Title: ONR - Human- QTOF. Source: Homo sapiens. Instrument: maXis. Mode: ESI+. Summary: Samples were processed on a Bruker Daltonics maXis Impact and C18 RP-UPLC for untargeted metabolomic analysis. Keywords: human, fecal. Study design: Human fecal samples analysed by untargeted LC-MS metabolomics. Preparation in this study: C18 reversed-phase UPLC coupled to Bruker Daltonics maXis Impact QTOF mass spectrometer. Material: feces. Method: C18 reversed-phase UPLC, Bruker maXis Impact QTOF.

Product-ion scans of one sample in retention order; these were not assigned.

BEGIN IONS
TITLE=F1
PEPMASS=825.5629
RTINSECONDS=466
133.0871 1
325.2764 1
583.3317 1
643.3523 1
703.3743 2
704.3801 1
763.3952 3
764.3984 2
765.4047 1
821.5275 1
822.5105 1
823.4165 16
823.5366 2
825.5623 100
END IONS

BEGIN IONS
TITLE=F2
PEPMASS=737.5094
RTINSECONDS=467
133.0884 1
325.2773 2
497.2937 1
557.3131 1
617.3359 1
677.3592 2
678.3604 1
734.4556 2
734.9527 1
735.4523 1
737.5095 100
END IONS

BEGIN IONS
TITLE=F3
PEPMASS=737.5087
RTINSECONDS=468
325.2779 1
497.2949 1
557.3151 1
617.3342 1
677.3568 2
678.3626 1
734.4604 2
734.9497 1
735.4537 1
735.7635 1
737.5085 100
END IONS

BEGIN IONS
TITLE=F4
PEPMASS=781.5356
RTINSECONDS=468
133.0870 1
184.0751 1
227.2016 1
325.2763 2
721.3783 1
723.3929 1
777.5001 1
778.5044 2
778.9819 1
779.5065 2
781.5351 100
END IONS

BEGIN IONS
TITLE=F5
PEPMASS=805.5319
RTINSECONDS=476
133.0871 1
505.3580 1
689.3889 1
735.4521 1
749.4119 1
750.4172 1
751.3917 1
803.4994 1
804.0121 1
805.5316 100
END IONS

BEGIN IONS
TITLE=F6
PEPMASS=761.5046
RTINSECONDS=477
133.0873 1
184.0742 2
227.2000 1
705.3823 1
732.4477 1
759.4821 1
759.9815 1
761.5042 100
END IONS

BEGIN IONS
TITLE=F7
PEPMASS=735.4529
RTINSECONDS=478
89.0603 1
133.0861 1
177.1127 1
307.2651 1
325.2749 3
326.2781 1
497.2924 1
557.3075 1
617.3371 1
677.3524 2
678.3554 1
732.4573 3
733.4675 7
733.9459 1
735.4528 100
END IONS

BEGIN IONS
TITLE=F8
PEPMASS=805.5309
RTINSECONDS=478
133.0862 1
689.3904 1
691.3689 1
735.4537 1
749.4102 2
750.4151 1
751.3891 2
776.4714 1
802.4761 1
803.5018 1
804.0014 1
805.5299 100
END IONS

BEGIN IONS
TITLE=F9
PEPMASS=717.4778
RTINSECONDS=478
133.0864 1
227.2011 2
228.2051 1
306.2794 2
715.4508 1
715.7552 1
717.4777 100
END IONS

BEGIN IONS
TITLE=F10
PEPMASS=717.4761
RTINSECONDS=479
133.0863 1
227.2008 1
306.2802 2
696.0921 1
696.4283 1
715.4551 1
717.4757 100
END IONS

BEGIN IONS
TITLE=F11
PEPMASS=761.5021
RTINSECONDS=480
133.0860 1
177.1137 1
184.0738 6
185.0778 1
227.2026 1
525.3163 1
585.3370 1
645.3613 1
691.4224 1
692.4309 1
705.3822 2
706.3850 1
732.4494 1
732.9501 1
740.1165 1
740.4508 1
758.4570 2
758.7666 1
758.9499 1
759.4731 2
759.7838 1
761.5026 100
END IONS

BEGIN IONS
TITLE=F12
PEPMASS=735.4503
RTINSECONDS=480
89.0602 2
119.0854 2
133.0878 4
147.1189 2
177.1117 2
227.2009 4
307.2628 4
325.2748 8
437.2651 3
497.2870 3
557.3069 4
617.3318 4
618.3336 2
677.3536 10
678.3607 4
679.3917 3
710.4313 2
710.7625 6
711.1006 3
711.4308 3
715.4135 2
731.4534 2
732.4535 16
732.9357 3
733.4635 33
733.7466 2
733.9392 4
735.4515 100
END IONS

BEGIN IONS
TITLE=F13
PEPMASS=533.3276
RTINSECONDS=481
89.0598 1
133.0860 1
231.2086 1
255.2306 11
256.2352 2
457.3495 1
530.3334 3
530.8196 1
531.3518 6
533.3270 100
END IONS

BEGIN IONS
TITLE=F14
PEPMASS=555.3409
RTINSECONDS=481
89.0600 1
91.0540 1
95.0862 1
105.0697 1
109.1006 1
119.0852 1
133.1001 2
147.1166 1
149.1309 1
161.1311 1
175.1474 1
189.1623 1
227.1995 2
231.2096 8
232.2145 2
255.2302 8
256.2346 2
275.1092 2
373.2343 2
433.2530 4
434.2563 1
493.2745 7
494.2796 2
537.3401 1
552.3312 1
553.2966 9
553.8271 1
555.3408 100
END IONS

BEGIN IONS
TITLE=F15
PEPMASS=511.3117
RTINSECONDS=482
89.0593 1
133.0841 1
227.1984 1
255.2296 16
256.2331 3
508.3039 2
508.8041 1
509.3015 1
511.3113 100
END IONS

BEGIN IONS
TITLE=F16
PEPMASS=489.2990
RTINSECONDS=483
89.0594 1
133.0845 1
255.2297 23
256.2329 4
319.1086 1
375.1695 1
413.3190 1
486.2912 1
486.7933 1
487.3220 2
487.3513 2
489.2984 100
END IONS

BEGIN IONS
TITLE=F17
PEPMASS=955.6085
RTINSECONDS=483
255.2299 1
256.2328 1
955.6086 100
END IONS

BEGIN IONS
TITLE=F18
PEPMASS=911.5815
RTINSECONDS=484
255.2294 1
256.2325 1
909.4362 1
911.5810 100
END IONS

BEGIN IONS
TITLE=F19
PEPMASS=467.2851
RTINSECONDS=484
87.0433 1
89.0592 2
95.0846 1
133.0844 2
161.0629 1
174.0707 2
177.1089 1
196.0833 1
218.0964 2
227.1996 1
233.0690 1
240.1091 1
255.2290 35
256.2321 6
257.2338 1
262.1233 1
277.0933 1
464.2781 4
464.7784 3
465.2790 1
467.2847 100
END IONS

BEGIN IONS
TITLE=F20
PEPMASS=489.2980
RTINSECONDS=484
89.0590 1
133.0848 1
174.0681 1
196.0825 1
218.0962 1
227.1982 1
255.2291 20
256.2326 4
257.2345 1
263.0434 2
319.1062 4
320.1093 1
375.1689 6
376.1697 1
413.3177 1
431.2299 1
486.2923 2
486.7895 1
487.3175 3
487.3494 2
489.2974 100
END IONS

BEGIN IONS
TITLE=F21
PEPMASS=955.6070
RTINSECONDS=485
255.2293 1
256.2328 1
955.6060 100
END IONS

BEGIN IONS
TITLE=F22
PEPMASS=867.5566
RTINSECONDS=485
255.2292 1
867.5569 100
END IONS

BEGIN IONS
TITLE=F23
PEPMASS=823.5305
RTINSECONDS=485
823.5311 100
823.9153 1
END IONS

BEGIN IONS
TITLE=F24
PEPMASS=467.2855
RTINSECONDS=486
89.0596 1
95.0854 1
109.1008 1
133.0831 1
149.1285 1
152.0568 1
161.0617 1
165.0897 1
174.0709 2
175.0758 1
189.0441 1
196.0831 2
207.0498 1
218.0970 2
227.1984 3
233.0678 1
240.1101 1
251.0782 1
255.2300 26
256.2322 5
257.2386 1
277.0905 1
310.1871 1
321.1180 1
464.2759 5
464.7756 2
465.2816 2
467.2854 100
END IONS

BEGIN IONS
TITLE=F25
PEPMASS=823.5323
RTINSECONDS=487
255.2297 1
823.5328 100
END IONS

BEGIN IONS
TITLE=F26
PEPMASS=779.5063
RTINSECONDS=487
777.5268 1
779.5074 100
END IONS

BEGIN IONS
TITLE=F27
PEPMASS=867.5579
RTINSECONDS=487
255.2298 1
867.5577 100
END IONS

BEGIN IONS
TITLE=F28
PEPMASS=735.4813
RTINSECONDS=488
735.4826 100
735.8450 2
735.9385 1
END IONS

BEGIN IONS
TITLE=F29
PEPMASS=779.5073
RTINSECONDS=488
777.5281 1
779.5081 100
END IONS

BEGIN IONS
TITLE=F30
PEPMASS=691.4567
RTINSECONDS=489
463.2494 1
691.4575 100
END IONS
